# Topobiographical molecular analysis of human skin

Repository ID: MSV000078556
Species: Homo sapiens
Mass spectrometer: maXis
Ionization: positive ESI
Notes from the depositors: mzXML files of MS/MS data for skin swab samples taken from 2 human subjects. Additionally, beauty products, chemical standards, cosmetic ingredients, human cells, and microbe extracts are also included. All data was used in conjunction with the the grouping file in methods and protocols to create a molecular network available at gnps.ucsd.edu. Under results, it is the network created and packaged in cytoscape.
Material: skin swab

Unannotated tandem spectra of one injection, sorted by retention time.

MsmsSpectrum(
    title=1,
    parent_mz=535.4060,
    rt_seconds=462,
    mz=np.array([111.073, 113.134, 133.085, 141.106, 155.094, 221.131, 252.170, 265.160, 318.204, 339.714, 386.809, 405.257, 406.252, 407.826, 414.754, 452.510, 453.184, 505.367, 518.371, 526.767, 526.886, 527.387, 527.886, 529.367, 529.853, 532.356, 533.405, 535.399]),
    ab=np.array([5, 5, 12, 4, 5, 4, 5, 5, 5, 5, 4, 4, 7, 5, 5, 5, 4, 5, 5, 5, 65, 35, 9, 13, 7, 4, 4, 100])
)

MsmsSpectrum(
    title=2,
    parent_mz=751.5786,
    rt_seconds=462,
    mz=np.array([99.074, 102.067, 115.110, 117.090, 120.078, 121.102, 173.155, 175.136, 231.194, 233.170, 279.154, 330.123, 337.110, 347.280, 360.665, 365.136, 429.287, 439.236, 479.337, 619.438, 728.760, 743.060, 743.557, 744.062, 746.030, 749.012, 751.570]),
    ab=np.array([2, 3, 13, 7, 2, 2, 9, 3, 3, 5, 2, 2, 2, 2, 2, 5, 2, 2, 2, 2, 2, 7, 5, 3, 3, 2, 100])
)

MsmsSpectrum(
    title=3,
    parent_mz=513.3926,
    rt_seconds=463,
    mz=np.array([102.068, 111.071, 123.080, 133.084, 177.112, 217.115, 221.136, 384.237, 392.747, 395.223, 437.380, 441.268, 481.355, 489.410, 496.351, 499.220, 503.300, 504.873, 505.376, 505.874, 506.379, 507.353, 507.857, 508.882, 510.394, 510.862, 511.340, 511.417]),
    ab=np.array([10, 9, 11, 30, 25, 12, 14, 15, 12, 13, 8, 11, 20, 8, 13, 11, 8, 100, 93, 61, 9, 45, 12, 9, 20, 8, 13, 10])
)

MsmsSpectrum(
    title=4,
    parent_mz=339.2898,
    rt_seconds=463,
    mz=np.array([138.032, 191.178, 272.882, 303.297, 337.103, 337.307, 339.285]),
    ab=np.array([4, 5, 4, 4, 43, 4, 100])
)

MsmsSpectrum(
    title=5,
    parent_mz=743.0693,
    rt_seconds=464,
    mz=np.array([115.075, 115.110, 117.089, 173.152, 174.156, 175.134, 231.195, 233.174, 269.715, 289.237, 291.218, 298.739, 301.214, 310.277, 327.763, 347.278, 357.280, 369.257, 371.232, 382.212, 383.313, 384.319, 405.313, 415.339, 619.420, 740.552, 741.427, 741.551]),
    ab=np.array([19, 46, 71, 91, 22, 26, 100, 35, 31, 24, 26, 19, 34, 20, 36, 18, 21, 19, 18, 18, 65, 18, 17, 23, 18, 46, 16, 20])
)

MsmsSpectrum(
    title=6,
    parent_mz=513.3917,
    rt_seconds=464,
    mz=np.array([102.067, 133.086, 144.074, 159.099, 177.105, 231.118, 261.142, 313.305, 341.787, 375.341, 381.279, 384.224, 392.750, 481.269, 481.354, 496.360, 504.871, 505.373, 505.882, 506.374, 507.349, 507.858, 508.364, 508.855, 510.375, 510.410, 511.332, 513.387]),
    ab=np.array([6, 5, 5, 5, 5, 6, 5, 6, 5, 6, 5, 5, 7, 6, 7, 7, 58, 52, 17, 11, 26, 16, 7, 7, 9, 5, 9, 100])
)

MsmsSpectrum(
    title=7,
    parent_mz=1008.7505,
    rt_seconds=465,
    mz=np.array([116.079, 133.084, 137.027, 177.117, 221.140, 245.132, 257.077, 273.208, 339.222, 426.246, 443.258, 485.256, 508.348, 513.350, 523.359, 524.373, 544.229, 606.273, 624.337, 714.351, 970.637, 992.685, 993.751, 1004.736, 1005.671, 1005.728, 1006.736, 1008.738]),
    ab=np.array([5, 8, 5, 6, 4, 4, 4, 4, 4, 4, 4, 5, 5, 5, 6, 7, 4, 5, 4, 4, 5, 4, 4, 6, 7, 9, 11, 100])
)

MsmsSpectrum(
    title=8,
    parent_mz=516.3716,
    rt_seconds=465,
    mz=np.array([102.065, 125.097, 133.086, 153.167, 177.094, 227.126, 228.129, 245.138, 313.273, 314.276, 392.748, 413.292, 481.343, 483.365, 484.373, 499.244, 501.377, 503.401, 504.874, 505.373, 505.880, 507.354, 507.852, 508.352, 513.384, 513.888, 514.389, 516.364]),
    ab=np.array([12, 24, 18, 12, 21, 21, 13, 67, 73, 22, 13, 17, 15, 74, 27, 15, 30, 12, 42, 58, 21, 14, 27, 12, 100, 50, 34, 52])
)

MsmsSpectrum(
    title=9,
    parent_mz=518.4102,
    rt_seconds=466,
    mz=np.array([97.099, 117.073, 143.107, 151.078, 171.100, 177.089, 178.092, 188.106, 227.128, 228.132, 242.078, 242.140, 243.118, 245.138, 255.146, 267.116, 309.277, 310.285, 313.271, 314.276, 395.225, 479.346, 483.368, 484.371, 503.395, 508.353, 515.865, 516.363]),
    ab=np.array([7, 7, 7, 11, 14, 13, 7, 7, 46, 14, 8, 8, 11, 100, 9, 9, 43, 13, 96, 29, 9, 9, 63, 23, 19, 8, 9, 11])
)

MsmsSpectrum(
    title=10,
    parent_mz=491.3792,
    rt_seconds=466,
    mz=np.array([107.084, 125.097, 133.084, 139.148, 159.076, 188.100, 201.155, 221.139, 243.150, 289.158, 314.310, 329.185, 370.739, 371.253, 373.202, 377.215, 408.156, 421.285, 470.154, 475.319, 482.861, 483.359, 483.857, 484.368, 485.340, 485.837, 488.335, 488.408]),
    ab=np.array([6, 8, 17, 6, 6, 6, 8, 7, 6, 7, 7, 6, 6, 6, 6, 7, 6, 7, 6, 6, 100, 44, 18, 8, 21, 21, 6, 6])
)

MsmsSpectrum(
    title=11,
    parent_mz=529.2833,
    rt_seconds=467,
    mz=np.array([97.103, 113.060, 115.053, 119.082, 124.083, 128.063, 133.101, 177.208, 178.165, 195.090, 214.139, 221.078, 293.133, 301.167, 311.171, 325.273, 335.207, 341.232, 372.261, 380.353, 425.313, 451.407, 469.342, 495.372, 496.371, 496.827, 513.331, 515.358]),
    ab=np.array([62, 50, 47, 100, 47, 82, 50, 67, 55, 47, 60, 55, 47, 50, 60, 85, 50, 58, 47, 47, 38, 47, 38, 40, 45, 60, 55, 47])
)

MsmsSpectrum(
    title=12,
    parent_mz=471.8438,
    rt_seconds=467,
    mz=np.array([124.078, 133.088, 168.113, 177.111, 217.140, 219.104, 232.125, 285.241, 299.255, 313.305, 340.207, 348.723, 349.727, 351.200, 351.699, 388.782, 439.337, 457.365, 460.847, 461.350, 461.850, 462.349, 463.324, 463.826, 464.322, 469.362, 469.855, 471.837]),
    ab=np.array([14, 17, 9, 9, 11, 8, 11, 11, 13, 9, 18, 11, 13, 15, 14, 8, 17, 10, 73, 40, 19, 9, 100, 51, 16, 51, 21, 96])
)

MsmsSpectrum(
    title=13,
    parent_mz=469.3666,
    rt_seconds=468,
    mz=np.array([131.070, 133.086, 177.116, 221.142, 232.132, 243.147, 265.151, 276.149, 307.165, 313.268, 315.288, 348.714, 351.199, 407.327, 408.328, 427.312, 433.885, 452.339, 452.844, 453.226, 460.845, 461.349, 461.851, 463.323, 463.828, 467.329, 467.358, 469.361]),
    ab=np.array([9, 18, 9, 9, 9, 15, 9, 9, 9, 9, 9, 9, 16, 11, 12, 19, 10, 15, 9, 9, 100, 47, 28, 43, 29, 16, 22, 78])
)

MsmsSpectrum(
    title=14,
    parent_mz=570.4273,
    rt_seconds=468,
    mz=np.array([111.115, 116.082, 133.084, 146.090, 169.135, 189.072, 190.093, 231.191, 287.170, 313.272, 437.269, 485.249, 504.996, 529.283, 539.406, 539.891, 560.932, 561.902, 562.415, 562.908, 563.411, 563.900, 564.879, 567.074, 567.619, 568.428, 568.474, 570.421]),
    ab=np.array([5, 6, 18, 6, 7, 6, 6, 6, 6, 12, 6, 6, 6, 7, 8, 6, 6, 13, 29, 10, 8, 6, 6, 6, 6, 10, 18, 100])
)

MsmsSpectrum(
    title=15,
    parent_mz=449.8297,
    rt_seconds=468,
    mz=np.array([133.084, 175.027, 175.129, 177.113, 199.126, 210.124, 225.259, 233.179, 243.143, 248.210, 269.281, 317.690, 318.190, 318.694, 329.188, 329.689, 344.262, 344.745, 369.046, 430.824, 435.348, 438.831, 439.338, 439.833, 441.311, 441.812, 447.345, 449.825]),
    ab=np.array([37, 9, 11, 13, 10, 9, 10, 10, 12, 9, 9, 11, 17, 16, 33, 12, 10, 10, 11, 13, 14, 42, 35, 19, 100, 47, 21, 95])
)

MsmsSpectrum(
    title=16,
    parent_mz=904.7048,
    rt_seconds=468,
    mz=np.array([99.047, 101.095, 105.033, 149.073, 173.152, 175.130, 228.196, 231.192, 232.196, 233.168, 239.155, 283.272, 290.237, 300.191, 320.876, 494.216, 603.364, 605.137, 720.422, 755.405, 778.973, 870.433, 887.657, 888.674, 900.638, 901.602, 902.634, 902.861]),
    ab=np.array([35, 29, 25, 33, 57, 28, 31, 100, 28, 28, 29, 29, 29, 25, 31, 27, 29, 27, 31, 25, 28, 27, 37, 75, 47, 48, 37, 25])
)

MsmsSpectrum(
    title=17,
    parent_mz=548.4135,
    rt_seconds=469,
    mz=np.array([117.089, 133.085, 177.108, 232.129, 252.176, 255.229, 261.219, 311.290, 318.711, 383.345, 398.831, 400.343, 414.763, 427.332, 466.412, 471.365, 484.991, 539.894, 540.397, 540.897, 541.397, 542.375, 542.865, 543.375, 545.835, 546.351, 546.416, 548.409]),
    ab=np.array([4, 9, 6, 4, 3, 3, 3, 4, 3, 4, 3, 3, 4, 6, 6, 5, 4, 42, 32, 10, 6, 8, 7, 4, 4, 4, 7, 100])
)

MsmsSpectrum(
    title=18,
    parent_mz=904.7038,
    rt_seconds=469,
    mz=np.array([117.091, 120.997, 173.151, 174.158, 175.127, 215.164, 227.204, 231.098, 231.196, 233.174, 249.208, 255.203, 261.110, 269.174, 293.219, 339.322, 347.279, 383.312, 406.322, 559.454, 599.438, 765.488, 837.589, 887.668, 888.670, 899.597, 902.651, 904.693]),
    ab=np.array([3, 2, 13, 4, 2, 4, 3, 4, 12, 6, 4, 2, 2, 3, 2, 3, 3, 4, 3, 3, 2, 2, 3, 3, 3, 3, 3, 100])
)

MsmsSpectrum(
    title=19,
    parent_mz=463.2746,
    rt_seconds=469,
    mz=np.array([173.152, 175.134, 187.095, 231.194, 239.157, 241.201, 313.275, 314.277, 383.311, 384.316, 385.317, 463.273]),
    ab=np.array([8, 5, 6, 6, 4, 4, 8, 5, 100, 32, 9, 10])
)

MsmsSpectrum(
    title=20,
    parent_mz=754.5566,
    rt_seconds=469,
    mz=np.array([115.112, 117.089, 173.152, 175.130, 231.195, 233.175, 289.232, 743.063, 751.572, 752.074, 752.576, 754.550]),
    ab=np.array([11, 6, 11, 8, 5, 9, 4, 5, 95, 100, 45, 52])
)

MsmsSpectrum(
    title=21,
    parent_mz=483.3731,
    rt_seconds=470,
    mz=np.array([111.117, 125.097, 136.121, 139.078, 149.100, 171.101, 177.119, 189.114, 195.119, 227.128, 228.136, 239.146, 239.241, 261.068, 324.147, 383.314, 384.315, 405.360, 406.395, 435.367, 436.371, 437.342, 463.366, 467.336, 480.338, 480.388, 481.364, 483.368]),
    ab=np.array([2, 8, 2, 2, 2, 5, 2, 3, 3, 16, 3, 4, 3, 3, 2, 6, 6, 3, 3, 8, 3, 2, 3, 3, 3, 4, 30, 100])
)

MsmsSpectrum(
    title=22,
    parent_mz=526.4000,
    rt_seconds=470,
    mz=np.array([97.104, 102.071, 110.126, 133.083, 153.087, 155.097, 210.115, 221.138, 227.127, 245.138, 276.153, 317.699, 339.300, 339.326, 363.226, 437.232, 485.249, 489.352, 507.414, 517.881, 518.382, 518.883, 520.358, 520.865, 523.357, 524.361, 524.429, 526.394]),
    ab=np.array([6, 4, 5, 12, 5, 4, 5, 4, 5, 4, 4, 4, 8, 4, 5, 4, 10, 6, 12, 61, 45, 16, 14, 8, 98, 69, 9, 100])
)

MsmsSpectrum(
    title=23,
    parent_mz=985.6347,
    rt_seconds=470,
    mz=np.array([383.312, 384.315, 463.270, 485.251, 486.255, 487.251, 488.258]),
    ab=np.array([5, 5, 4, 100, 23, 12, 5])
)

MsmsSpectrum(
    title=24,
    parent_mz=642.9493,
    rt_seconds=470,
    mz=np.array([95.086, 109.102, 111.048, 133.087, 151.141, 153.127, 171.104, 177.121, 269.715, 279.211, 295.077, 311.294, 312.299, 353.232, 356.779, 357.226, 359.771, 369.260, 401.233, 468.324, 560.814, 633.927, 634.429, 636.903, 639.439, 639.958, 640.433, 642.942]),
    ab=np.array([7, 7, 7, 15, 9, 9, 9, 7, 8, 8, 10, 100, 38, 7, 8, 9, 9, 9, 9, 8, 8, 10, 13, 12, 9, 13, 15, 37])
)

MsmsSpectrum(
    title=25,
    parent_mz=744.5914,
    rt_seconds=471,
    mz=np.array([115.110, 117.089, 133.085, 173.153, 174.155, 175.132, 177.112, 185.134, 203.160, 214.154, 231.195, 232.195, 233.174, 243.173, 269.717, 272.198, 289.237, 298.738, 347.279, 349.261, 357.282, 405.318, 407.300, 463.355, 540.412, 727.558, 728.559, 744.581]),
    ab=np.array([16, 12, 5, 29, 6, 7, 4, 3, 3, 4, 8, 4, 11, 5, 6, 5, 5, 7, 4, 3, 4, 3, 4, 4, 3, 14, 7, 100])
)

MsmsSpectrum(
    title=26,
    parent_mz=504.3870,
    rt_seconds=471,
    mz=np.array([102.068, 117.090, 124.083, 133.086, 146.102, 232.129, 252.163, 298.172, 327.302, 362.726, 373.205, 383.358, 405.361, 406.357, 421.318, 427.338, 463.264, 488.362, 495.869, 496.368, 496.869, 497.369, 498.345, 498.848, 499.347, 501.223, 501.880, 504.380]),
    ab=np.array([10, 7, 7, 16, 6, 5, 6, 5, 5, 5, 8, 5, 9, 7, 7, 8, 8, 6, 91, 66, 25, 9, 32, 24, 9, 5, 7, 100])
)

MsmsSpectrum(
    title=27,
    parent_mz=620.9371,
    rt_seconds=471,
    mz=np.array([101.093, 115.073, 127.146, 134.069, 138.065, 173.133, 229.113, 261.132, 274.217, 283.168, 287.151, 294.234, 311.293, 312.299, 333.154, 343.233, 382.271, 420.184, 470.809, 611.915, 612.424, 614.404, 614.890, 615.419, 616.384, 618.429, 619.423, 620.931]),
    ab=np.array([8, 8, 9, 8, 8, 15, 8, 8, 8, 8, 9, 10, 100, 33, 8, 8, 8, 8, 8, 16, 12, 11, 9, 8, 9, 10, 18, 54])
)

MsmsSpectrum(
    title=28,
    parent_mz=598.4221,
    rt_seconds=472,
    mz=np.array([100.052, 111.044, 123.112, 124.080, 125.130, 155.072, 178.126, 283.272, 305.155, 311.293, 312.297, 435.215, 463.248, 589.900, 590.403, 590.898, 591.394, 592.382, 592.877, 598.414]),
    ab=np.array([7, 4, 4, 5, 4, 5, 4, 4, 5, 91, 30, 4, 4, 15, 15, 7, 5, 6, 10, 100])
)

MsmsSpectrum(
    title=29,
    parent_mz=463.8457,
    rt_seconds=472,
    mz=np.array([115.112, 117.091, 173.152, 174.154, 175.132, 185.133, 193.143, 214.153, 231.190, 243.174, 244.179, 255.152, 270.225, 272.195, 289.234, 299.242, 301.217, 340.203, 347.278, 383.310, 384.317, 452.849, 453.350, 453.855, 455.329, 455.828, 456.328, 456.839]),
    ab=np.array([21, 14, 56, 8, 14, 7, 7, 10, 10, 28, 7, 6, 6, 20, 7, 6, 9, 6, 8, 100, 46, 24, 14, 7, 60, 43, 25, 6])
)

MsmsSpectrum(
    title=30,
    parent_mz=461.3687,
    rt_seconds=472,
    mz=np.array([115.110, 117.091, 133.087, 173.153, 174.154, 214.157, 231.194, 233.175, 243.177, 269.717, 270.217, 272.197, 298.741, 299.245, 330.235, 347.276, 361.330, 362.334, 369.265, 378.356, 383.311, 384.316, 452.850, 453.350, 453.849, 455.328, 455.828, 461.362]),
    ab=np.array([36, 15, 10, 57, 15, 23, 13, 10, 30, 17, 16, 17, 10, 11, 10, 20, 33, 28, 10, 21, 100, 15, 65, 46, 21, 71, 44, 16])
)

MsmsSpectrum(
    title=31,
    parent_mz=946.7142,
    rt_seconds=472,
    mz=np.array([102.099, 133.089, 137.134, 164.988, 173.154, 177.114, 221.139, 259.086, 265.164, 270.225, 295.241, 309.190, 327.761, 347.223, 353.239, 383.349, 406.382, 458.834, 485.253, 486.246, 495.377, 501.228, 558.275, 806.525, 919.564, 929.677, 931.716, 946.705]),
    ab=np.array([2, 3, 3, 3, 3, 2, 3, 3, 2, 2, 3, 2, 2, 2, 2, 4, 2, 2, 6, 4, 3, 2, 3, 2, 3, 4, 3, 100])
)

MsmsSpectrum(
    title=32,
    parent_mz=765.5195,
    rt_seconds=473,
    mz=np.array([102.097, 199.132, 233.170, 273.187, 281.118, 287.173, 289.232, 313.730, 320.869, 330.232, 335.229, 356.212, 365.128, 368.779, 449.320, 455.140, 510.345, 620.438, 634.707, 709.434, 757.625, 762.449, 762.509, 762.564, 762.866, 763.522, 764.013, 765.511]),
    ab=np.array([6, 11, 8, 7, 8, 8, 7, 7, 10, 7, 9, 7, 13, 7, 10, 7, 8, 7, 7, 8, 7, 7, 9, 16, 7, 8, 11, 100])
)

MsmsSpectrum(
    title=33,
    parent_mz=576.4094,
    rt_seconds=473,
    mz=np.array([133.086, 139.073, 144.076, 219.122, 311.293, 312.295, 313.300, 567.890, 568.388, 568.894, 569.396, 569.862, 570.368, 570.872, 571.372, 573.302, 573.440, 574.314, 576.403]),
    ab=np.array([6, 5, 4, 5, 89, 17, 6, 34, 14, 5, 4, 4, 10, 5, 6, 6, 5, 4, 100])
)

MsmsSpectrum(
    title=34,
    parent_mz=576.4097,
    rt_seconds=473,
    mz=np.array([133.086, 155.068, 296.150, 311.293, 312.298, 378.305, 479.246, 490.849, 560.376, 567.888, 568.390, 570.371, 570.860, 573.314, 573.394, 576.403]),
    ab=np.array([6, 5, 4, 100, 25, 4, 4, 4, 7, 20, 11, 14, 6, 4, 5, 75])
)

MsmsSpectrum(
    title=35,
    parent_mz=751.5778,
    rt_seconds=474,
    mz=np.array([115.109, 117.090, 173.153, 175.132, 176.136, 231.192, 233.175, 365.137, 369.263, 487.329, 640.078, 743.060, 743.563, 744.062, 746.035, 749.537, 751.573]),
    ab=np.array([7, 8, 14, 3, 2, 7, 2, 2, 2, 2, 1, 3, 6, 3, 2, 35, 100])
)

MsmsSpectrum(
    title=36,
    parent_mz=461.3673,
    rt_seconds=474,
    mz=np.array([115.112, 117.089, 151.097, 173.151, 185.131, 214.155, 231.194, 233.174, 243.174, 269.716, 272.196, 299.234, 301.217, 329.183, 331.212, 361.331, 362.332, 378.360, 383.310, 384.319, 451.844, 452.333, 452.849, 453.352, 454.319, 454.821, 455.324, 455.826]),
    ab=np.array([18, 9, 9, 30, 10, 15, 14, 9, 11, 10, 10, 11, 11, 9, 9, 12, 10, 9, 42, 13, 23, 10, 40, 22, 23, 9, 100, 50])
)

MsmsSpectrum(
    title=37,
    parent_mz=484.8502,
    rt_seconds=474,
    mz=np.array([111.119, 133.086, 193.165, 195.124, 196.124, 197.117, 213.110, 235.190, 251.094, 325.222, 333.273, 339.305, 340.202, 351.176, 351.217, 384.314, 440.420, 445.811, 451.339, 473.859, 474.358, 474.406, 474.862, 476.330, 476.835, 477.334, 482.369, 484.845]),
    ab=np.array([29, 22, 21, 24, 27, 22, 28, 21, 30, 26, 22, 23, 21, 30, 22, 21, 22, 21, 32, 48, 37, 28, 48, 100, 56, 27, 66, 36])
)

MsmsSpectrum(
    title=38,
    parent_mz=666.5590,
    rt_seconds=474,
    mz=np.array([109.103, 145.122, 175.129, 215.123, 217.181, 227.200, 243.178, 255.238, 275.083, 289.235, 311.290, 311.329, 361.287, 384.727, 433.350, 434.353, 577.462, 649.529, 650.531, 651.531, 660.483, 662.102, 662.487, 663.491, 664.049, 664.494, 664.890, 666.550]),
    ab=np.array([8, 100, 7, 9, 35, 14, 8, 7, 8, 34, 13, 8, 17, 8, 14, 9, 10, 18, 17, 11, 9, 7, 37, 75, 9, 39, 8, 15])
)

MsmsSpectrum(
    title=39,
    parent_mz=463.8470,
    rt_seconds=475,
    mz=np.array([115.113, 117.091, 173.153, 175.131, 178.144, 214.153, 231.192, 243.174, 272.196, 329.186, 383.310, 384.315, 393.216, 405.315, 452.850, 453.348, 453.861, 454.319, 455.327, 455.829, 456.327, 461.868, 462.293, 463.842]),
    ab=np.array([39, 13, 59, 15, 11, 29, 14, 41, 18, 18, 44, 14, 13, 19, 25, 25, 27, 27, 96, 26, 17, 19, 16, 100])
)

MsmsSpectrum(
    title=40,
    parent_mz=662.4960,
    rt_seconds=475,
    mz=np.array([145.121, 186.126, 243.178, 290.237, 349.258, 621.432, 641.505, 642.512, 658.537, 659.465, 659.537, 660.554, 662.489]),
    ab=np.array([5, 1, 2, 1, 1, 1, 1, 3, 5, 1, 8, 2, 100])
)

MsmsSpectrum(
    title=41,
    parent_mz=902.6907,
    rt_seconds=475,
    mz=np.array([97.098, 111.113, 117.090, 118.097, 159.136, 173.152, 174.155, 175.131, 177.084, 231.196, 232.197, 289.238, 291.221, 347.276, 349.254, 367.257, 382.761, 383.332, 448.274, 453.420, 463.371, 523.400, 885.650, 886.663, 887.661, 888.666, 889.684, 902.678]),
    ab=np.array([5, 5, 8, 5, 10, 20, 5, 6, 5, 18, 8, 15, 6, 6, 5, 5, 5, 5, 5, 5, 6, 5, 9, 5, 16, 8, 9, 100])
)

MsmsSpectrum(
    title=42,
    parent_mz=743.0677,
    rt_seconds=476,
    mz=np.array([115.111, 116.114, 117.090, 173.152, 175.133, 214.164, 231.193, 233.174, 243.173, 269.717, 289.235, 291.218, 298.740, 299.241, 327.758, 328.266, 347.276, 349.250, 356.781, 386.303, 405.325, 414.821, 443.841, 463.358, 482.372, 647.453, 740.032, 743.060]),
    ab=np.array([36, 19, 45, 86, 16, 10, 47, 35, 17, 33, 23, 9, 36, 16, 29, 10, 12, 10, 15, 11, 10, 11, 9, 10, 11, 10, 11, 100])
)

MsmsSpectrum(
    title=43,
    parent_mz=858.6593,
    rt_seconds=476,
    mz=np.array([90.064, 95.086, 116.989, 133.086, 136.901, 175.098, 228.211, 234.191, 255.232, 286.833, 339.307, 353.221, 381.086, 397.284, 419.248, 429.145, 461.230, 529.276, 531.265, 561.412, 624.779, 665.444, 691.382, 751.291, 799.444, 841.612, 842.622, 858.651]),
    ab=np.array([3, 4, 3, 3, 3, 3, 3, 3, 3, 3, 3, 3, 3, 3, 3, 3, 3, 4, 3, 3, 3, 3, 4, 3, 3, 9, 3, 100])
)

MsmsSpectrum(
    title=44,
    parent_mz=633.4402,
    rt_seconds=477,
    mz=np.array([141.161, 166.098, 173.155, 190.003, 198.969, 204.157, 233.169, 267.201, 274.178, 298.750, 310.204, 336.256, 348.239, 355.271, 355.785, 414.822, 437.933, 537.436, 554.458, 561.370, 612.427, 630.424, 631.141, 631.414, 631.483, 631.579, 633.436]),
    ab=np.array([4, 4, 4, 4, 4, 4, 3, 4, 4, 4, 4, 4, 4, 4, 4, 5, 4, 3, 3, 4, 4, 3, 4, 3, 12, 4, 100])
)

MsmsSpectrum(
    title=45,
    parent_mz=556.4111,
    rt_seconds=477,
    mz=np.array([133.086, 311.292, 312.295, 384.798, 428.345, 473.393, 508.293, 509.294, 547.889, 548.391, 550.370, 553.349, 554.415, 556.406]),
    ab=np.array([13, 100, 9, 5, 5, 4, 4, 4, 38, 17, 6, 4, 4, 83])
)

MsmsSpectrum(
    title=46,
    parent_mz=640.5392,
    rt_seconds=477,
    mz=np.array([127.113, 133.091, 141.114, 142.112, 155.104, 221.132, 243.145, 253.137, 265.157, 269.717, 284.210, 302.172, 313.184, 313.306, 336.256, 395.890, 407.297, 485.249, 505.846, 510.386, 516.393, 559.416, 595.469, 596.476, 603.442, 637.475, 638.432, 640.535]),
    ab=np.array([5, 5, 8, 5, 5, 7, 5, 5, 7, 5, 5, 6, 5, 6, 5, 6, 7, 5, 5, 5, 6, 11, 8, 6, 5, 6, 5, 100])
)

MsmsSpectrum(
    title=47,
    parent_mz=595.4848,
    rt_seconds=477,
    mz=np.array([117.088, 133.085, 134.090, 161.115, 177.111, 221.138, 225.256, 233.179, 239.152, 243.144, 265.162, 269.286, 270.289, 283.170, 313.307, 327.200, 357.334, 358.343, 371.225, 428.338, 515.396, 541.230, 551.449, 552.463, 569.468, 575.299, 592.408, 595.479]),
    ab=np.array([23, 87, 14, 15, 100, 50, 14, 17, 14, 13, 15, 33, 16, 12, 37, 35, 13, 15, 45, 17, 36, 18, 67, 39, 13, 13, 14, 77])
)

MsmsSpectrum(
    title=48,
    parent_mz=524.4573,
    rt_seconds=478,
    mz=np.array([133.085, 177.111, 195.120, 221.137, 283.174, 311.293, 312.295, 313.308, 443.310, 507.424, 508.428, 509.438, 524.450]),
    ab=np.array([13, 9, 4, 4, 18, 8, 5, 5, 10, 100, 19, 4, 17])
)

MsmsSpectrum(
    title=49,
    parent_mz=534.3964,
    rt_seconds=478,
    mz=np.array([117.091, 133.083, 173.151, 177.105, 206.142, 221.134, 259.155, 290.721, 309.287, 311.294, 312.297, 348.760, 517.389, 523.358, 525.878, 526.381, 527.381, 528.352, 528.859, 531.366, 531.413, 532.408, 532.865, 534.390]),
    ab=np.array([6, 11, 4, 7, 6, 5, 5, 9, 7, 100, 45, 4, 8, 5, 33, 26, 13, 12, 12, 7, 15, 17, 5, 89])
)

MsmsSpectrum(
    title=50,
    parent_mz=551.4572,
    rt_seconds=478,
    mz=np.array([113.132, 117.090, 133.085, 134.089, 139.147, 155.173, 177.111, 178.114, 195.118, 221.138, 225.252, 239.146, 265.170, 269.282, 283.175, 311.290, 313.306, 314.315, 327.199, 357.330, 358.337, 427.333, 428.347, 463.405, 507.296, 507.422, 508.428, 551.450]),
    ab=np.array([11, 12, 100, 14, 12, 11, 82, 16, 11, 25, 14, 14, 12, 13, 30, 11, 36, 20, 81, 16, 14, 30, 16, 13, 18, 43, 23, 88])
)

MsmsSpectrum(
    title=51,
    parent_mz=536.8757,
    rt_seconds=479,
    mz=np.array([102.065, 103.039, 117.088, 133.084, 157.118, 174.076, 177.108, 179.111, 215.167, 273.207, 293.205, 295.689, 311.293, 312.297, 313.297, 327.229, 384.802, 506.839, 525.284, 525.877, 526.381, 528.357, 528.859, 531.899, 532.394, 534.392, 534.891, 536.868]),
    ab=np.array([6, 5, 6, 8, 5, 5, 7, 5, 5, 6, 6, 11, 100, 32, 11, 5, 5, 5, 6, 27, 17, 13, 11, 15, 7, 60, 41, 73])
)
